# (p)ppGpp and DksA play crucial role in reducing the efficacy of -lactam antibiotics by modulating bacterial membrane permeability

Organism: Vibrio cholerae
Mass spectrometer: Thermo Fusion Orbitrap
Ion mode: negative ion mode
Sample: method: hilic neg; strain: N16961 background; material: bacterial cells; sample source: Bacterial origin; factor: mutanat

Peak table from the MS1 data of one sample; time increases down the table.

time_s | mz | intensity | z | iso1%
669 | 116.9723 | 5.4e4 | - | -
669 | 134.0471 | 3.2e4 | - | -
669 | 132.0202 | 5.0e3 | - | -
671 | 213.1496 | 7.4e3 | - | -
671 | 135.0311 | 6.7e3 | - | -
671 | 312.8488 | 5.4e3 | - | -
673 | 115.0399 | 3.9e4 | - | -
674 | 105.0192 | 3.0e4 | - | -
674 | 136.0403 | 7.9e3 | - | -
676 | 157.1233 | 2.9e4 | - | -
678 | 183.1026 | 7.1e3 | - | -
678 | 354.8202 | 5.0e3 | - | -
680 | 134.0471 | 3.4e4 | - | -
680 | 140.0351 | 5.9e3 | - | -
680 | 590.8140 | 5.4e3 | - | -
681 | 127.0011 | 3.7e4 | - | -
681 | 128.0352 | 2.0e4 | - | -
681 | 180.8400 | 8.3e3 | - | -
681 | 78.9187 | 6.4e3 | - | -
681 | 400.7578 | 5.6e3 | - | -
683 | 526.7691 | 8.0e3 | - | -
683 | 348.7863 | 6.2e3 | - | -
685 | 134.0358 | 6.3e3 | - | -
685 | 123.0198 | 6.1e3 | - | -
685 | 112.0402 | 6.0e3 | - | -
687 | 506.8055 | 7.1e3 | - | -
687 | 158.0821 | 6.0e3 | - | -
689 | 352.8678 | 6.4e3 | - | -
689 | 420.7214 | 5.3e3 | - | -
689 | 372.8313 | 5.0e3 | - | -
690 | 157.9941 | 5.5e4 | - | -
692 | 129.0556 | 3.8e4 | - | -
694 | 392.7971 | 5.6e3 | - | -
694 | 94.0296 | 5.1e3 | - | -
696 | 662.7670 | 6.5e3 | - | -
696 | 306.8535 | 6.0e3 | - | -
697 | 564.7900 | 1.0e4 | - | -
697 | 522.7796 | 5.8e3 | - | -
697 | 312.9269 | 5.4e3 | - | -
699 | 111.0086 | 5.3e3 | - | -
701 | 172.1059 | 6.3e3 | - | -
701 | 153.0304 | 5.3e3 | - | -
703 | 129.0555 | 3.9e4 | 1 | 10
705 | 127.0011 | 3.7e4 | - | -
705 | 392.8803 | 2.7e4 | - | -
705 | 135.0310 | 6.2e3 | - | -
705 | 604.7828 | 5.0e3 | - | -
706 | 116.9723 | 5.5e4 | - | -
708 | 370.8334 | 1.8e4 | - | -
708 | 312.1722 | 7.3e3 | - | -
710 | 98.9667 | 5.0e4 | - | -
710 | 490.9148 | 8.1e3 | - | -
710 | 370.8907 | 7.9e3 | - | -
710 | 242.9855 | 5.7e3 | - | -
712 | 670.8377 | 6.3e3 | - | -
712 | 530.7926 | 5.4e3 | - | -
715 | 648.7908 | 7.4e3 | - | -
715 | 215.0328 | 5.6e3 | - | -
715 | 400.7579 | 5.0e3 | - | -
721 | 115.0399 | 3.8e4 | - | -
722 | 640.7203 | 5.5e3 | - | -
722 | 141.0920 | 5.1e3 | - | -
722 | 132.0566 | 5.1e3 | - | -
724 | 134.0471 | 3.5e4 | - | -
724 | 185.1183 | 1.6e4 | - | -
726 | 171.1026 | 3.7e4 | - | -
726 | 522.7792 | 6.0e3 | - | -
726 | 223.0201 | 5.5e3 | - | -
728 | 490.7740 | 4.9e3 | - | -
729 | 506.7480 | 5.5e3 | - | -
731 | 686.8117 | 5.3e3 | - | -
733 | 129.0556 | 3.6e4 | - | -
733 | 85.0293 | 6.7e3 | - | -
733 | 646.7934 | 6.5e3 | - | -
733 | 622.7496 | 5.5e3 | - | -
737 | 458.9096 | 4.9e3 | - | -
740 | 101.0242 | 6.0e4 | - | -
742 | 122.0358 | 8.0e3 | - | -
742 | 254.8907 | 6.4e3 | - | -
744 | 107.0249 | 6.9e3 | - | -
745 | 127.0011 | 3.6e4 | - | -
747 | 352.9971 | 4.9e3 | - | -
749 | 83.0249 | 3.8e4 | - | -
749 | 129.0555 | 3.8e4 | 1 | 8
749 | 135.0310 | 7.9e3 | - | -
749 | 272.8381 | 5.6e3 | - | -
751 | 372.8312 | 5.6e3 | - | -
752 | 354.8201 | 5.6e3 | - | -
756 | 98.9667 | 5.1e4 | - | -
756 | 490.8574 | 1.3e4 | - | -
756 | 566.7697 | 7.8e3 | - | -
756 | 444.8233 | 7.1e3 | - | -
756 | 410.8262 | 5.8e3 | - | -
758 | 394.8784 | 9.3e3 | - | -
761 | 115.0035 | 5.5e3 | - | -
763 | 127.0011 | 3.8e4 | - | -
763 | 135.0311 | 7.4e3 | - | -
765 | 116.9723 | 4.9e4 | - | -
768 | 115.0399 | 3.9e4 | - | -
768 | 490.7740 | 6.0e3 | - | -
768 | 125.8999 | 5.7e3 | - | -
768 | 265.1481 | 5.0e3 | - | -
770 | 484.8419 | 6.3e3 | - | -
770 | 506.7481 | 5.3e3 | - | -
772 | 138.0307 | 5.9e3 | - | -
772 | 262.9553 | 5.7e3 | - | -
775 | 378.8647 | 5.8e3 | - | -
775 | 248.8688 | 5.2e3 | - | -
775 | 418.3259 | 4.9e3 | - | -
777 | 336.9712 | 5.0e3 | - | -
777 | 336.7782 | 5.0e3 | - | -
779 | 98.9667 | 5.0e4 | - | -
779 | 362.8201 | 8.8e3 | - | -
781 | 242.9855 | 5.1e3 | - | -
783 | 502.7245 | 5.4e3 | - | -
783 | 157.0516 | 5.0e3 | - | -
784 | 664.7650 | 5.5e3 | - | -
786 | 296.9013 | 1.3e4 | - | -
788 | 98.9667 | 5.7e4 | - | -
788 | 115.0399 | 4.2e4 | - | -
788 | 83.0249 | 3.8e4 | - | -
788 | 143.0712 | 3.8e4 | - | -
788 | 213.1860 | 5.3e3 | - | -
790 | 187.0975 | 8.6e3 | - | -
790 | 299.0025 | 5.3e3 | - | -
790 | 240.7983 | 5.0e3 | - | -
791 | 129.0555 | 3.8e4 | - | -
791 | 124.0514 | 5.0e3 | - | -
795 | 442.8258 | 6.9e3 | - | -
795 | 173.0819 | 5.4e3 | - | -
797 | 572.8605 | 8.9e3 | - | -
797 | 140.0352 | 6.5e3 | - | -
797 | 108.0202 | 6.3e3 | - | -
797 | 152.0464 | 6.2e3 | - | -
797 | 155.0461 | 6.1e3 | - | -
802 | 136.9414 | 5.7e3 | - | -
802 | 376.9638 | 5.3e3 | - | -
804 | 404.8123 | 5.0e3 | - | -
806 | 135.0310 | 6.4e3 | - | -
806 | 406.9495 | 5.9e3 | - | -
808 | 115.0399 | 4.0e4 | 1 | 10
808 | 134.0471 | 3.2e4 | - | -
809 | 234.9759 | 1.3e4 | - | -
809 | 648.7910 | 5.5e3 | - | -
811 | 111.0086 | 5.5e3 | - | -
811 | 125.8998 | 4.9e3 | - | -
813 | 466.8129 | 1.7e4 | - | -
815 | 506.8887 | 7.2e3 | - | -
818 | 138.0307 | 5.6e3 | - | -
820 | 143.0712 | 3.7e4 | - | -
820 | 384.8671 | 1.7e4 | - | -
821 | 115.0399 | 4.3e4 | - | -
821 | 127.0011 | 3.4e4 | - | -
821 | 180.8398 | 5.4e3 | - | -
821 | 157.0509 | 4.9e3 | - | -
828 | 83.0249 | 3.6e4 | - | -
828 | 134.0470 | 3.1e4 | - | -
828 | 426.8007 | 5.3e3 | - | -
830 | 171.1026 | 3.9e4 | - | -
830 | 158.9700 | 2.7e4 | - | -
831 | 129.0556 | 4.1e4 | - | -
831 | 136.0515 | 7.4e3 | - | -
831 | 131.0348 | 7.1e3 | - | -
831 | 135.0309 | 6.7e3 | - | -
831 | 123.0086 | 6.6e3 | - | -
831 | 410.8261 | 5.1e3 | - | -
831 | 120.9276 | 5.0e3 | - | -
835 | 116.9723 | 5.6e4 | - | -
835 | 412.9574 | 8.0e3 | - | -
837 | 98.9667 | 5.2e4 | - | -
837 | 130.0872 | 2.4e4 | - | -
837 | 153.0304 | 6.3e3 | - | -
840 | 624.7463 | 5.7e3 | - | -
842 | 142.0508 | 9.9e3 | - | -
842 | 185.0819 | 8.5e3 | - | -
842 | 272.9697 | 6.0e3 | - | -
842 | 622.7494 | 4.9e3 | - | -
844 | 111.0450 | 4.9e3 | - | -
845 | 135.0310 | 7.7e3 | - | -
847 | 134.0471 | 3.5e4 | - | -
847 | 136.9225 | 5.8e3 | - | -
849 | 127.0011 | 3.5e4 | - | -
849 | 568.7668 | 6.0e3 | - | -
851 | 444.9413 | 5.1e3 | - | -
852 | 143.0210 | 5.6e3 | - | -
854 | 116.9723 | 5.0e4 | - | -
854 | 223.0824 | 6.3e3 | - | -
854 | 124.0515 | 5.3e3 | - | -
856 | 110.0246 | 8.8e3 | - | -
859 | 98.9667 | 5.2e4 | - | -
859 | 115.0399 | 4.0e4 | - | -
861 | 157.1233 | 2.7e4 | - | -
863 | 108.9018 | 5.4e4 | - | -
863 | 132.9818 | 1.2e4 | - | -
863 | 566.7877 | 7.2e3 | - | -
863 | 187.1339 | 5.1e3 | - | -
866 | 135.0310 | 6.6e3 | - | -
868 | 352.9193 | 5.9e3 | - | -
868 | 220.9960 | 5.4e3 | - | -
868 | 141.0304 | 5.0e3 | - | -
870 | 74.0246 | 1.1e4 | - | -
870 | 173.0818 | 5.1e3 | - | -
870 | 256.9661 | 5.1e3 | - | -
875 | 482.8442 | 8.3e3 | - | -
875 | 180.0877 | 6.4e3 | - | -
879 | 144.0664 | 6.0e3 | - | -
879 | 144.0746 | 5.0e3 | - | -
881 | 116.9723 | 5.5e4 | - | -
881 | 108.9018 | 5.4e4 | - | -
881 | 98.0246 | 3.5e4 | - | -
881 | 270.2158 | 5.7e3 | - | -
881 | 468.9238 | 4.9e3 | - | -
882 | 115.0399 | 3.9e4 | - | -
882 | 127.0011 | 3.6e4 | - | -
882 | 171.0661 | 7.3e3 | - | -
882 | 640.7201 | 5.2e3 | - | -
884 | 129.0556 | 4.2e4 | - | -
884 | 558.8925 | 5.0e3 | - | -
884 | 306.8353 | 4.9e3 | - | -
884 | 336.8880 | 4.9e3 | - | -
886 | 91.0035 | 1.2e4 | - | -
886 | 370.9468 | 5.0e3 | - | -
888 | 338.8935 | 6.4e3 | - | -
888 | 295.9066 | 5.5e3 | - | -
889 | 116.9723 | 4.8e4 | - | -
889 | 113.0606 | 5.7e3 | - | -
891 | 75.0086 | 4.1e4 | - | -
891 | 280.8876 | 8.0e3 | - | -
893 | 83.0249 | 3.9e4 | - | -
893 | 187.0098 | 6.0e3 | - | -
893 | 295.2030 | 5.0e3 | - | -
895 | 134.0471 | 3.4e4 | - | -
895 | 588.8346 | 8.5e3 | - | -
896 | 324.9821 | 5.0e3 | - | -
900 | 116.9723 | 5.1e4 | - | -
900 | 115.0399 | 4.2e4 | - | -
904 | 157.0869 | 4.0e4 | - | -
904 | 141.0920 | 5.2e3 | - | -
907 | 134.9444 | 7.2e3 | - | -
907 | 141.0555 | 5.8e3 | - | -
907 | 624.7462 | 5.3e3 | - | -
909 | 238.8011 | 5.2e3 | - | -
909 | 506.7479 | 5.2e3 | - | -
911 | 336.7782 | 4.9e3 | - | -
912 | 312.9327 | 7.3e3 | - | -
912 | 121.0390 | 6.4e3 | - | -
914 | 127.0011 | 3.7e4 | - | -
914 | 102.0195 | 1.3e4 | - | -
916 | 108.9018 | 5.6e4 | - | -
916 | 202.0288 | 5.2e3 | - | -
918 | 135.0310 | 6.6e3 | - | -
918 | 143.0210 | 6.0e3 | - | -
921 | 588.7514 | 4.9e3 | - | -
925 | 254.9680 | 1.9e4 | - | -
926 | 267.1968 | 5.0e3 | - | -
928 | 151.0511 | 6.3e3 | - | -
930 | 157.0869 | 3.9e4 | - | -
930 | 87.0198 | 7.3e3 | - | -
930 | 143.9913 | 5.1e3 | - | -
932 | 98.9667 | 4.8e4 | - | -
932 | 240.9164 | 8.6e3 | - | -
932 | 428.8569 | 5.0e3 | - | -
934 | 288.8875 | 1.1e4 | - | -
934 | 386.8649 | 1.0e4 | - | -
934 | 135.0311 | 7.1e3 | - | -
935 | 83.0249 | 3.1e4 | - | -
935 | 380.8895 | 5.1e3 | - | -
937 | 143.0712 | 4.0e4 | - | -
939 | 530.8499 | 5.4e3 | - | -
942 | 75.0086 | 4.3e4 | - | -
942 | 492.8368 | 6.7e3 | - | -
948 | 105.0192 | 3.0e4 | - | -
948 | 152.0464 | 5.3e3 | - | -
948 | 227.9829 | 5.1e3 | - | -
949 | 127.0399 | 8.3e3 | - | -
956 | 98.9667 | 4.7e4 | - | -
956 | 115.0035 | 4.9e3 | - | -
958 | 134.0471 | 3.2e4 | - | -
958 | 134.9444 | 6.1e3 | - | -
960 | 117.0555 | 1.1e4 | - | -
961 | 135.0310 | 6.2e3 | - | -
963 | 130.0508 | 7.5e3 | - | -
963 | 272.9135 | 6.3e3 | - | -
963 | 352.2133 | 5.1e3 | - | -
967 | 129.0556 | 4.1e4 | - | -
967 | 171.1026 | 4.1e4 | - | -
967 | 135.0310 | 6.6e3 | - | -
967 | 159.0661 | 5.2e3 | - | -
968 | 163.0399 | 6.1e3 | - | -
968 | 219.1755 | 5.0e3 | - | -
970 | 116.9723 | 4.9e4 | - | -
974 | 115.0399 | 4.1e4 | - | -
975 | 127.0011 | 3.5e4 | - | -
979 | 113.0242 | 1.2e4 | - | -
979 | 420.7213 | 6.2e3 | - | -
984 | 134.0471 | 3.3e4 | - | -
984 | 127.0147 | 7.2e3 | - | -
986 | 203.0231 | 9.5e3 | - | -
988 | 296.9189 | 5.0e3 | - | -
991 | 116.9723 | 5.2e4 | - | -
991 | 236.9714 | 5.2e3 | - | -
993 | 524.7714 | 5.7e3 | - | -
995 | 112.0402 | 5.7e3 | - | -
997 | 670.8377 | 5.7e3 | - | -
998 | 83.0249 | 3.3e4 | - | -
998 | 99.0198 | 5.4e3 | - | -
1000 | 115.0399 | 4.2e4 | - | -
1000 | 250.9817 | 4.9e3 | - | -
1002 | 192.9586 | 1.7e4 | - | -
1002 | 336.9713 | 6.0e3 | - | -
1004 | 85.0041 | 8.7e3 | - | -
1005 | 143.0712 | 3.6e4 | - | -
1005 | 408.9116 | 1.4e4 | - | -
1007 | 98.9667 | 5.0e4 | - | -
1007 | 299.0026 | 5.8e3 | - | -
1009 | 180.0877 | 5.9e3 | - | -
1011 | 566.7696 | 5.8e3 | - | -
1012 | 134.0471 | 3.3e4 | - | -
1014 | 144.0746 | 5.1e3 | - | -
1016 | 238.8011 | 4.9e3 | - | -
1016 | 324.9821 | 4.9e3 | - | -
1018 | 116.9723 | 4.8e4 | - | -
1018 | 103.0035 | 6.0e3 | - | -
1018 | 135.0310 | 5.2e3 | - | -
1020 | 110.8991 | 3.9e4 | - | -
1021 | 98.9667 | 4.3e4 | - | -
1021 | 172.1059 | 5.4e3 | - | -
1023 | 176.9810 | 6.3e3 | - | -
1023 | 640.7204 | 5.0e3 | - | -
1025 | 116.9723 | 4.5e4 | - | -
1025 | 98.0246 | 3.8e4 | - | -
1025 | 134.0471 | 3.5e4 | - | -
1025 | 230.9235 | 8.8e3 | - | -
1027 | 116.0351 | 1.7e4 | - | -
1027 | 420.7213 | 5.1e3 | - | -
1028 | 135.0310 | 5.1e3 | - | -
1032 | 360.9324 | 4.9e3 | - | -
1034 | 202.0263 | 7.7e3 | - | -
1034 | 173.1182 | 6.4e3 | - | -
1034 | 306.8534 | 5.9e3 | - | -
1037 | 115.0399 | 4.2e4 | 1 | 8
1039 | 388.9129 | 6.5e3 | - | -
1039 | 114.0559 | 4.9e3 | - | -
1041 | 227.9829 | 4.9e3 | - | -
1042 | 98.0246 | 3.5e4 | - | -
1046 | 662.7672 | 5.5e3 | - | -
1048 | 116.9723 | 5.2e4 | - | -
1048 | 127.0011 | 3.8e4 | - | -
1048 | 290.9358 | 5.5e3 | - | -
1048 | 144.0746 | 5.0e3 | - | -
1050 | 157.0869 | 4.0e4 | - | -
1053 | 201.0255 | 5.6e4 | - | -
1053 | 116.9723 | 4.5e4 | - | -
1055 | 129.0192 | 7.2e3 | - | -
1055 | 150.9479 | 5.6e3 | - | -
1055 | 426.7940 | 5.5e3 | - | -
1055 | 215.0328 | 5.5e3 | - | -
1056 | 100.0038 | 8.9e3 | - | -
1056 | 169.0869 | 6.5e3 | - | -
1058 | 129.0556 | 4.0e4 | - | -
1060 | 174.9924 | 4.0e4 | - | -
1062 | 291.0275 | 7.9e3 | - | -
1063 | 75.0086 | 5.5e4 | - | -
1065 | 199.1340 | 1.1e4 | - | -
1065 | 648.7911 | 5.1e3 | - | -
1069 | 143.9784 | 5.7e3 | - | -
1070 | 202.9874 | 1.3e4 | - | -
1072 | 88.0038 | 6.9e3 | - | -
1076 | 98.9667 | 5.1e4 | - | -
1076 | 134.9444 | 7.4e3 | - | -
1076 | 624.7465 | 5.1e3 | - | -
1079 | 116.9723 | 4.9e4 | - | -
1085 | 132.0301 | 5.4e3 | - | -
1086 | 75.0086 | 5.4e4 | - | -
1086 | 134.0471 | 3.8e4 | - | -
1086 | 220.1469 | 2.8e4 | - | -
1086 | 213.1861 | 5.0e3 | - | -
1088 | 72.9929 | 1.5e4 | - | -
1091 | 202.0288 | 4.9e3 | - | -
1093 | 116.9723 | 4.8e4 | - | -
1093 | 114.0195 | 1.5e4 | - | -
1093 | 176.9359 | 5.2e3 | - | -
1098 | 194.9556 | 7.0e3 | - | -
1098 | 72.0089 | 5.0e3 | - | -
1100 | 378.9044 | 5.4e3 | - | -
1100 | 558.8926 | 5.1e3 | - | -
1102 | 267.1968 | 5.0e3 | - | -
1104 | 221.1503 | 5.6e3 | - | -
1106 | 127.0011 | 3.3e4 | - | -
1106 | 314.9803 | 1.1e4 | - | -
1107 | 117.0192 | 1.9e4 | - | -
1109 | 157.0869 | 3.5e4 | - | -
1109 | 124.0402 | 1.5e4 | - | -
1109 | 135.0311 | 6.4e3 | - | -
1113 | 286.8901 | 2.3e4 | - | -
1113 | 518.6984 | 4.9e3 | - | -
1114 | 324.9821 | 5.6e3 | - | -
1114 | 662.7672 | 5.6e3 | - | -
1116 | 330.8981 | 5.9e3 | - | -
1116 | 336.9713 | 4.9e3 | - | -
